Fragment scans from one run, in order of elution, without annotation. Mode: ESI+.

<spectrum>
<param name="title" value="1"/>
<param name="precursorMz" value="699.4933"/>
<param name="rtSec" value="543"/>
<mz>95.0858 121.1020 155.0108 183.0425 184.0732 185.0779 239.2383 261.2217 263.2379 313.2705 333.2045 389.2287 573.4877 574.4916 575.5036 576.5092 577.5074 599.5017</mz>
<intensity>0.021 0.024 0.020 0.052 1.000 0.027 0.047 0.032 0.047 0.058 0.020 0.020 0.241 0.099 0.578 0.185 0.032 0.024</intensity>
</spectrum>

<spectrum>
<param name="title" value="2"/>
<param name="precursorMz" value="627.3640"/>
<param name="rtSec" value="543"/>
<mz>95.0850 148.9986 149.1292 167.0079 469.2675 479.3740 480.3781 481.3905 501.2829 501.3558 502.3610 503.3664 519.3621 520.3701 542.0233 623.0319 624.0338 624.3811 625.0439 625.3454 625.4332 627.3658</mz>
<intensity>0.052 0.380 0.043 0.055 0.059 0.182 0.073 0.036 0.030 1.000 0.371 0.072 0.033 0.038 0.033 0.031 0.455 0.035 0.069 0.038 0.032 0.409</intensity>
</spectrum>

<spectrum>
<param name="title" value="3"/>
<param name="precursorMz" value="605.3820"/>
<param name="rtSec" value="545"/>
<mz>95.0858 97.1019 121.1017 141.0903 155.0119 159.0994 183.0413 215.1283 265.2549 266.2524 339.2874 479.3739 480.3771 481.3813 483.3744 602.3707 602.5219 603.4088 603.5312</mz>
<intensity>0.178 0.032 0.037 0.121 0.025 0.050 0.061 0.074 0.066 0.024 0.021 1.000 0.303 0.069 0.021 0.021 0.050 0.021 0.031</intensity>
</spectrum>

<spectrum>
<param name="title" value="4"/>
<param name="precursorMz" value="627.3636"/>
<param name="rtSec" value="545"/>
<mz>95.0833 141.0908 148.9966 265.2533 363.1169 469.2757 479.3703 480.3741 501.2905 501.3555 502.3600 503.3698 505.3927 519.3733 520.3754 624.0351 624.9141 625.0435 625.4166 627.3619</mz>
<intensity>0.058 0.038 0.366 0.036 0.051 0.055 0.143 0.055 0.044 1.000 0.273 0.077 0.055 0.062 0.036 0.466 0.085 0.082 0.100 0.526</intensity>
</spectrum>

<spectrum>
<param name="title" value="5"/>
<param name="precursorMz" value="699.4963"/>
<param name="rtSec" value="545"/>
<mz>109.1004 124.9989 183.0419 184.0735 185.0752 239.2372 261.2217 263.2345 313.2736 573.4874 574.4917 575.5025 576.5079 577.5040 599.5040</mz>
<intensity>0.021 0.027 0.037 1.000 0.024 0.034 0.027 0.021 0.054 0.163 0.072 0.416 0.147 0.020 0.025</intensity>
</spectrum>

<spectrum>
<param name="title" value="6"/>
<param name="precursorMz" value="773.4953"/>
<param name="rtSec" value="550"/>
<mz>148.9988 183.0435 184.0741 275.2002 277.2161 289.1800 293.2108 339.2935 493.3886 533.4213 601.5199 611.4566 615.3580 615.4984 626.4512 629.4733 633.5144 643.4571 644.4633 645.4720 646.4610 647.4889 648.4894 648.5903 770.4610 771.4500 771.4936 773.4918</mz>
<intensity>0.127 0.064 0.354 0.067 0.090 0.089 0.115 0.136 0.272 0.307 0.086 0.072 0.064 0.256 0.082 0.175 0.086 0.077 0.111 0.319 0.129 0.565 0.303 0.112 0.087 0.147 0.197 1.000</intensity>
</spectrum>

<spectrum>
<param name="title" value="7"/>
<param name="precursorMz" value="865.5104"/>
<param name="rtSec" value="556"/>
<mz>99.0812 125.0964 239.2364 275.2008 293.2116 294.2147 313.2737 314.2761 367.2481 467.3704 587.4685 603.5399 604.5453 605.4785 606.4832 607.4846 847.4991</mz>
<intensity>0.032 0.021 0.041 0.088 0.541 0.100 0.064 0.022 0.047 0.032 0.027 0.097 0.041 1.000 0.402 0.102 0.021</intensity>
</spectrum>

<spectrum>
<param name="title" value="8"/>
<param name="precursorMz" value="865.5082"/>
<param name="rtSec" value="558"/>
<mz>83.0854 151.1125 171.1012 239.2389 275.2026 276.2087 293.2110 294.2181 313.2752 367.2539 467.3715 587.4682 602.5148 603.5361 604.4800 604.5409 605.4775 606.4808 607.4899</mz>
<intensity>0.020 0.022 0.023 0.047 0.077 0.022 0.417 0.091 0.097 0.058 0.027 0.053 0.022 0.169 0.021 0.079 1.000 0.432 0.087</intensity>
</spectrum>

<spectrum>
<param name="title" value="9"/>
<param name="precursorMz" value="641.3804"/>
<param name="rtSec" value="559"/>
<mz>109.1022 148.9976 167.0090 173.1162 265.2518 377.1346 469.2684 493.3895 494.3928 495.4046 515.3715 516.3745 517.3794 533.3804 641.3799</mz>
<intensity>0.065 0.338 0.044 0.035 0.021 0.026 0.038 0.130 0.043 0.022 1.000 0.353 0.075 0.053 0.491</intensity>
</spectrum>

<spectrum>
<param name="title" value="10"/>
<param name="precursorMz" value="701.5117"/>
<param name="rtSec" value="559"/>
<mz>95.0858 109.1012 183.0413 184.0730 185.0783 239.2361 263.2386 313.2749 337.2719 573.4888 574.4918 575.5046 576.5064 577.5092</mz>
<intensity>0.026 0.030 0.052 1.000 0.050 0.039 0.040 0.062 0.024 0.236 0.101 0.527 0.227 0.038</intensity>
</spectrum>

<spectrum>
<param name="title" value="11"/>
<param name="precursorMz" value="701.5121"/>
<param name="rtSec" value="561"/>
<mz>95.0852 109.1009 123.1176 124.9997 135.1166 155.0095 183.0412 184.0735 185.0777 239.2371 261.2185 263.2352 313.2742 317.2499 337.2776 573.4884 574.4912 575.5037 576.5078 577.5092 600.5075 601.5139 698.5153</mz>
<intensity>0.043 0.031 0.025 0.032 0.022 0.021 0.078 1.000 0.039 0.061 0.021 0.041 0.075 0.020 0.030 0.296 0.110 0.699 0.288 0.041 0.020 0.020 0.022</intensity>
</spectrum>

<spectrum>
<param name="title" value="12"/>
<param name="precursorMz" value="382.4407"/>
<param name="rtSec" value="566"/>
<mz>382.4403</mz>
<intensity>1.000</intensity>
</spectrum>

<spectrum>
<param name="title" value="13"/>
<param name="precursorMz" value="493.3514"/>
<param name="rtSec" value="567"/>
<mz>85.0971 95.0851 155.1072 181.0858 237.1102 242.2797 270.3137 313.2738 493.3521</mz>
<intensity>0.039 0.036 0.033 0.073 0.048 0.046 0.034 0.126 1.000</intensity>
</spectrum>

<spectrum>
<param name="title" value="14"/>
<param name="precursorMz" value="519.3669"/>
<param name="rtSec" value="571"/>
<mz>181.0816 237.1116 339.2881 340.2973 519.3660</mz>
<intensity>0.144 0.080 0.109 0.034 1.000</intensity>
</spectrum>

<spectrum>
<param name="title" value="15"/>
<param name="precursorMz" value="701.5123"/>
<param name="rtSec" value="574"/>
<mz>81.0706 95.0856 109.1017 121.1038 123.1173 135.1173 137.1318 183.0431 184.0733 185.0789 239.2373 245.2288 261.2207 263.2371 313.2745 335.2604 337.2744 573.4154 573.4895 574.4119 574.4912 575.5037 576.5071 577.5101 600.5067 699.4232 699.4753 699.9790</mz>
<intensity>0.027 0.062 0.046 0.031 0.046 0.036 0.030 0.127 0.526 0.024 0.085 0.024 0.045 0.055 0.128 0.036 0.067 0.070 0.437 0.035 0.155 1.000 0.437 0.086 0.028 0.060 0.132 0.133</intensity>
</spectrum>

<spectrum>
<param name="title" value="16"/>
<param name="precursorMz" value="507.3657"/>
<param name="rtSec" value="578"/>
<mz>109.1023 195.0990 229.1426 251.1236 252.1292 256.2630 284.2979 313.2748 314.2787 335.2630 505.3358 507.3668</mz>
<intensity>0.018 0.098 0.022 0.068 0.014 0.018 0.019 0.072 0.014 0.015 0.014 1.000</intensity>
</spectrum>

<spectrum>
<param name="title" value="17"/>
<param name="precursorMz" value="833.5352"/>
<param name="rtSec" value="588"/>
<mz>148.9983 184.0738 239.2350 313.2730 365.1305 523.3274 524.3280 551.2853 573.4904 574.4923 575.5035 576.5185 577.5249 831.5226 833.5390</mz>
<intensity>0.017 0.032 0.015 0.018 0.021 0.093 0.019 0.026 0.241 0.071 0.092 0.020 0.025 0.039 1.000</intensity>
</spectrum>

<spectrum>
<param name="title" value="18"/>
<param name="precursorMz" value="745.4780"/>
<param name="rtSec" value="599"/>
<mz>148.9977 167.0086 183.0427 184.0739 265.2549 313.2720 337.2726 465.2375 467.2504 573.4913 575.5038 576.5080 577.5213 597.4895 598.4942 599.5012 601.5193 602.5239 603.5278 617.4583 619.4697 620.4734 621.4832 622.4889 623.5044 624.5076 743.4642 745.4788</mz>
<intensity>0.819 0.077 0.061 0.741 0.076 0.059 0.059 0.067 0.075 0.075 0.204 0.060 0.112 0.149 0.076 0.083 1.000 0.471 0.118 0.072 0.361 0.164 0.187 0.073 0.269 0.060 0.072 0.475</intensity>
</spectrum>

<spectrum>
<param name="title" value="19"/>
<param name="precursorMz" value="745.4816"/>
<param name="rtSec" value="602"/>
<mz>123.1178 148.9976 167.0090 184.0731 265.2510 313.2775 339.2909 465.2408 467.2534 573.4852 575.5016 576.5046 577.5228 597.4891 598.4914 599.5063 601.5190 602.5229 603.5309 617.4531 619.4722 620.4760 621.4838 622.4922 623.4999 624.5006 743.4696 745.4783</mz>
<intensity>0.059 0.995 0.076 0.679 0.080 0.073 0.065 0.061 0.094 0.068 0.194 0.065 0.164 0.158 0.076 0.109 1.000 0.392 0.096 0.059 0.329 0.193 0.187 0.056 0.260 0.080 0.087 0.428</intensity>
</spectrum>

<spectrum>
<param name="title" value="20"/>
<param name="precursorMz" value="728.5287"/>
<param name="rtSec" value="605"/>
<mz>81.0711 95.0858 97.1006 107.0866 109.1012 121.1009 123.1168 135.1181 148.9976 149.1332 163.1502 183.0417 184.0737 247.2422 263.2376 265.2517 293.2121 337.2745 339.2899 589.5161 590.5234 599.5027 600.5056 601.5201 602.5229 603.5257 631.4965 725.5021</mz>
<intensity>0.023 0.041 0.024 0.026 0.042 0.029 0.036 0.044 0.037 0.032 0.028 0.085 0.032 0.029 0.060 0.075 0.039 0.068 0.094 0.061 0.028 0.281 0.120 1.000 0.368 0.092 0.037 0.035</intensity>
</spectrum>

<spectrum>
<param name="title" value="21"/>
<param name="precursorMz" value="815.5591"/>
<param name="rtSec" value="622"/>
<mz>121.1004 123.1158 175.1368 184.0739 261.2201 317.2466 335.2610 339.2945 348.2528 369.3375 370.3387 382.3279 449.3057 563.3810 575.5073 601.5154 602.5252 627.4777 627.5316 628.5386 629.5502 630.5554 631.5571 687.5223 687.6299 813.5159 813.6118 815.5602</mz>
<intensity>0.026 0.026 0.028 0.104 0.033 0.028 0.064 0.029 0.049 0.057 0.024 0.032 0.026 0.026 0.036 0.046 0.023 0.023 0.100 0.048 1.000 0.325 0.102 0.023 0.037 0.048 0.025 0.907</intensity>
</spectrum>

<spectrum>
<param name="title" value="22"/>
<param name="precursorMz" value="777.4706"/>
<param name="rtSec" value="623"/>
<mz>121.0995 148.9970 184.0738 293.2112 335.2550 339.2899 467.2517 573.4851 575.5041 602.5223 603.5302 615.4991 629.4746 648.5937 649.4424 649.5166 650.5267 651.3675 651.4611 652.4628 653.4695 654.4763 655.4916 656.4937 669.4714 763.4890 775.5258 777.4684</mz>
<intensity>0.025 0.256 0.260 0.029 0.032 0.026 0.051 0.026 0.046 0.037 0.032 0.039 0.034 0.025 0.028 0.086 0.032 0.042 1.000 0.435 0.173 0.060 0.150 0.042 0.033 0.026 0.106 0.700</intensity>
</spectrum>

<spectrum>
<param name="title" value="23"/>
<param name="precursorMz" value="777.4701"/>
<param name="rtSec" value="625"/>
<mz>148.9973 183.0419 184.0730 277.2174 293.2109 467.2584 589.4801 595.4759 597.4871 603.5193 629.4762 630.4826 631.5007 648.5884 649.5131 649.5999 650.4332 650.5150 651.4598 652.4649 653.4695 654.4767 655.4902 669.4698 773.5161 774.5220 775.5289 777.4697</mz>
<intensity>0.206 0.055 0.203 0.030 0.027 0.031 0.027 0.029 0.048 0.051 0.040 0.040 0.034 0.030 0.084 0.038 0.027 0.042 1.000 0.420 0.145 0.047 0.087 0.062 0.038 0.073 0.139 0.798</intensity>
</spectrum>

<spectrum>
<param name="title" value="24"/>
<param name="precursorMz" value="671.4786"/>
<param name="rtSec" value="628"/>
<mz>155.0157 155.1417 233.1523 261.2214 313.2737 317.2515 333.2062 334.2112 339.2892 355.2857 383.3100 389.2318 411.3479 439.3822 469.4422 495.4423 496.4394 545.4255 546.4225 547.4058 549.4957 573.4860 574.4911 575.5024 668.4110 669.4323 669.4629 671.4871</mz>
<intensity>0.024 0.024 0.041 0.055 0.038 0.034 0.166 0.029 0.071 0.102 0.047 0.060 0.062 0.031 0.024 0.073 0.046 0.092 0.031 0.025 0.031 0.259 0.108 0.052 0.073 0.061 0.078 1.000</intensity>
</spectrum>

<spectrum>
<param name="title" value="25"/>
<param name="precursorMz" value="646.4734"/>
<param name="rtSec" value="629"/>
<mz>95.0872 148.9986 171.1029 275.2014 293.1651 293.2100 294.2036 305.2848 313.2722 333.2031 334.2071 335.2550 339.2892 367.2482 383.3228 389.2319 390.2326 391.2264 507.3693 517.3850 518.3901 521.4188 522.4213 531.2418 631.4887 643.3868 643.6359 646.4720</mz>
<intensity>0.045 0.037 0.044 0.055 0.040 0.265 0.052 0.051 0.097 0.356 0.060 0.039 0.147 0.041 0.037 0.405 0.091 0.037 0.040 0.082 0.048 0.077 0.042 0.038 0.096 0.055 0.061 1.000</intensity>
</spectrum>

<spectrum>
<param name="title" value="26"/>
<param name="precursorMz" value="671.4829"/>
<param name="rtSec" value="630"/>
<mz>99.0769 239.2415 261.2201 327.2476 333.2029 334.2071 339.2934 340.2934 355.2822 383.3178 389.2292 390.2294 411.3470 495.4400 496.4443 543.3975 545.4225 547.4007 547.4355 548.4315 549.4809 573.4857 574.5013 575.4982 668.4129 669.3262 669.4250 671.4860</mz>
<intensity>0.030 0.024 0.057 0.038 0.182 0.028 0.040 0.031 0.122 0.050 0.116 0.023 0.041 0.133 0.042 0.023 0.053 0.032 0.052 0.022 0.047 0.133 0.052 0.026 0.037 0.024 0.044 1.000</intensity>
</spectrum>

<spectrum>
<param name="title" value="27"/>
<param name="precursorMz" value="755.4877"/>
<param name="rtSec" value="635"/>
<mz>183.0423 184.0736 185.0773 293.2109 313.2745 317.2445 573.4914 575.5027 627.5364 628.5375 629.4792 630.4874 631.4911</mz>
<intensity>0.020 1.000 0.054 0.038 0.037 0.024 0.057 0.042 0.091 0.057 0.136 0.046 0.023</intensity>
</spectrum>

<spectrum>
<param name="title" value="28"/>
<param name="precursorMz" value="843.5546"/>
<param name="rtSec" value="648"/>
<mz>87.0453 118.0840 124.0894 157.1226 200.1210 319.2148 337.2754 359.2009 417.2445 475.2870 533.3307 591.3675 601.5181 602.5323 649.4149 707.4504 765.4927 820.5446 821.0414 841.0809 843.5556</mz>
<intensity>0.030 0.025 0.041 0.033 0.028 0.023 0.022 0.022 0.060 0.036 0.035 0.054 0.072 0.040 0.040 0.036 0.041 0.030 0.022 0.058 1.000</intensity>
</spectrum>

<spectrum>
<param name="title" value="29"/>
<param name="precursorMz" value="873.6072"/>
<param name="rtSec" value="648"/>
<mz>117.0900 157.1110 215.1448 331.2076 447.3001 601.5216 679.4594 737.5046 795.5458 873.6023</mz>
<intensity>0.079 0.041 0.047 0.035 0.041 0.033 0.049 0.051 0.046 1.000</intensity>
</spectrum>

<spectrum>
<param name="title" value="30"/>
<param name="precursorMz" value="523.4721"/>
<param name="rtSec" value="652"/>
<mz>85.1032 211.2033 253.1959 270.3159 521.3075 521.5546 523.4745</mz>
<intensity>0.327 0.224 0.277 0.211 0.267 0.214 1.000</intensity>
</spectrum>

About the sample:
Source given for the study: food metagenome
Mass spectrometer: maXis
Extract: ethanol
Method: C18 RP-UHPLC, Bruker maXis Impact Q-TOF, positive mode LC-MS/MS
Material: food and beverage
Dataset: Global Foodomics dataset 3500
